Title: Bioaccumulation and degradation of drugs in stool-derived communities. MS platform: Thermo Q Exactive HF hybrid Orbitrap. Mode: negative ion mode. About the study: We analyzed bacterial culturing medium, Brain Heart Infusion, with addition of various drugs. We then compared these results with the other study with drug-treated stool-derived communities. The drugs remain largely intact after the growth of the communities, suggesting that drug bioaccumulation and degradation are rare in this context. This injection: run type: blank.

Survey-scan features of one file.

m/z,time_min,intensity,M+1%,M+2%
91.794,0.80,8.3e4,-,-
399.010,0.80,8.2e4,-,-
567.150,0.80,8.1e4,-,-
153.030,0.80,8.0e4,-,-
337.971,0.80,6.6e4,-,-
494.033,0.80,6.6e4,-,-
147.066,0.80,6.0e4,-,-
419.033,0.80,5.9e4,-,-
164.035,0.80,4.9e4,-,-
183.780,0.80,1.9e5,-,-
351.124,0.80,1.4e5,-,-
91.793,0.80,1.2e5,-,-
100.003,0.80,1.1e5,-,-
221.024,0.80,7.6e4,-,-
385.031,0.80,7.2e4,-,-
280.981,0.80,7.1e4,-,-
165.000,0.80,7.0e4,-,-
138.085,0.80,6.2e4,-,-
397.030,0.80,5.7e4,-,-
313.012,0.80,5.5e4,-,-
604.178,0.80,5.4e4,-,-
379.023,0.80,5.1e4,-,-
427.041,0.80,5.0e4,-,-
335.974,0.81,1.9e5,-,-
459.066,0.81,1.4e5,-,-
347.918,0.81,1.3e5,-,-
327.017,0.81,1.1e5,-,-
351.009,0.81,8.4e4,-,-
82.070,0.81,8.1e4,-,-
373.011,0.81,7.9e4,-,-
492.037,0.81,7.6e4,-,-
673.169,0.81,7.1e4,-,-
487.951,0.81,7.0e4,-,-
613.028,0.81,6.2e4,-,-
405.932,0.81,5.8e4,-,-
175.061,0.81,5.3e4,-,-
415.021,0.81,5.1e4,-,-
128.061,0.81,4.6e4,-,-
334.997,0.81,4.2e4,-,-
310.952,0.82,2.1e5,-,-
174.048,0.82,2.1e5,-,-
346.003,0.82,1.7e5,-,-
96.959,0.82,1.3e5,-,-
285.008,0.82,1.1e5,-,-
374.010,0.82,1.0e5,-,-
327.068,0.82,8.7e4,-,-
474.943,0.82,8.3e4,-,-
429.065,0.82,8.2e4,-,-
235.004,0.82,7.3e4,-,-
117.074,0.82,5.4e4,-,-
111.019,0.82,2.4e5,-,-
189.057,0.82,2.0e5,-,-
140.985,0.82,1.6e5,-,-
72.992,0.82,1.1e5,-,-
270.100,0.82,8.8e4,-,-
284.010,0.82,8.6e4,-,-
267.044,0.82,7.4e4,-,-
322.081,0.82,7.4e4,-,-
328.006,0.82,6.9e4,-,-
387.027,0.82,6.8e4,-,-
274.996,0.82,6.3e4,-,-
285.037,0.82,5.7e4,-,-
323.077,0.83,2.4e5,-,-
171.046,0.83,2.3e5,-,-
271.096,0.83,1.2e5,-,-
289.107,0.83,1.1e5,-,-
209.078,0.83,6.8e4,-,-
188.061,0.83,6.0e4,-,-
221.004,0.83,5.8e4,-,-
243.038,0.83,5.5e4,-,-
317.023,0.83,5.0e4,-,-
395.035,0.83,4.9e4,-,-
110.024,0.83,4.5e4,-,-
319.021,0.83,4.1e4,-,-
524.925,0.84,8.7e4,-,-
227.973,0.84,7.5e4,-,-
90.933,0.84,5.4e4,-,-
75.008,0.84,1.9e5,-,-
217.052,0.84,1.9e5,-,-
252.980,0.84,7.4e4,-,-
147.938,0.84,6.3e4,-,-
216.056,0.84,4.1e4,-,-
179.014,0.85,1.9e5,-,-
153.015,0.85,8.1e4,-,-
141.867,0.85,5.6e4,-,-
233.064,0.85,5.3e4,-,-
98.906,0.85,4.6e4,-,-
143.071,0.85,4.5e4,-,-
192.932,0.85,3.5e4,-,-
449.043,0.85,3.3e4,-,-
73.029,0.86,2.2e5,-,-
107.012,0.86,1.3e5,-,-
151.022,0.86,1.1e5,-,-
219.009,0.86,8.8e4,-,-
150.023,0.86,6.2e4,-,-
262.950,0.86,5.3e4,-,-
170.050,0.86,5.0e4,-,-
85.029,0.86,4.7e4,-,-
185.006,0.86,3.7e4,-,-
133.011,0.87,2.2e5,-,-
